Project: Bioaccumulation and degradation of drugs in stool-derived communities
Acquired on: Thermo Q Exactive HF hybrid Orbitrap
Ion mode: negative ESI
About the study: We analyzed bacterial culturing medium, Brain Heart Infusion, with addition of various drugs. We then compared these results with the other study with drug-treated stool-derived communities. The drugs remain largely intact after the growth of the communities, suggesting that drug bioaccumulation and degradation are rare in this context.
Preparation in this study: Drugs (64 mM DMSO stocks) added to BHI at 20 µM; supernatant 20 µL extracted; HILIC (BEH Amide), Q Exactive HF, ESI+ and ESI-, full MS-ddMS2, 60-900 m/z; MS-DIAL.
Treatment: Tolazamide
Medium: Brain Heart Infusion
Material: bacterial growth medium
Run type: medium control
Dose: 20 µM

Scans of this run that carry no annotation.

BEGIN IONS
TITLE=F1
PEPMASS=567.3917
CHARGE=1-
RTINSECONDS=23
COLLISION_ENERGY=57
339.9057 999
557.3666 813
457.8275 810
88.1235 769
166.8578 734
END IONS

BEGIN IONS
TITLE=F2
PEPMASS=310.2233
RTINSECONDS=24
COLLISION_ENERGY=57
170.0276 999
106.0654 251
78.9724 106
79.9803 100
61.9697 76
63.9615 42
END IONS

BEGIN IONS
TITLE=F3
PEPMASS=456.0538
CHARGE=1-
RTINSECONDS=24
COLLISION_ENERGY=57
170.0278 999
287.9625 740
310.1230 560
106.0654 435
428.2859 393
384.7790 381
81.1067 308
END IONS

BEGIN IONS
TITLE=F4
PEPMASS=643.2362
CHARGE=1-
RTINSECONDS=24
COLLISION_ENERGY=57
170.0276 999
310.1234 705
106.0651 245
79.9802 103
178.0209 94
END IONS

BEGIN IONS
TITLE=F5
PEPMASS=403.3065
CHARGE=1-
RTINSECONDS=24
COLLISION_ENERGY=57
80.9537 999
149.1649 955
381.3258 933
116.0424 906
END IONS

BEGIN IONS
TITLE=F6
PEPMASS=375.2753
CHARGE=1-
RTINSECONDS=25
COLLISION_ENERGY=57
315.6602 999
87.9889 956
275.0504 929
59.9104 868
END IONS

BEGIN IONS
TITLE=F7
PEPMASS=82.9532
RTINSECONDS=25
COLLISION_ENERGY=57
82.9532 999
66.9583 110
END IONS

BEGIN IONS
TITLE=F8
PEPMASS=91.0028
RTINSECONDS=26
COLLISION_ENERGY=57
88.5383 999
60.9793 948
76.0118 844
END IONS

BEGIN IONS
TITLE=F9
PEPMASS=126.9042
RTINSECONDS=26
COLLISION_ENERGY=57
79.9565 999
126.9042 900
80.9643 539
63.9616 46
END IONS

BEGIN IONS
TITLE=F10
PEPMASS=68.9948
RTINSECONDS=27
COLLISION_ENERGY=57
68.9949 999
55.8045 39
52.1834 38
58.9515 32
51.2445 30
END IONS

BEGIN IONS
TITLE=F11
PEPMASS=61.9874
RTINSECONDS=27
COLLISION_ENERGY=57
61.9874 999
END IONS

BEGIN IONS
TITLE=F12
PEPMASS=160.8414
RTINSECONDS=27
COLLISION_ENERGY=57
160.8416 999
79.9563 57
116.9275 38
81.9521 30
58.0397 16
END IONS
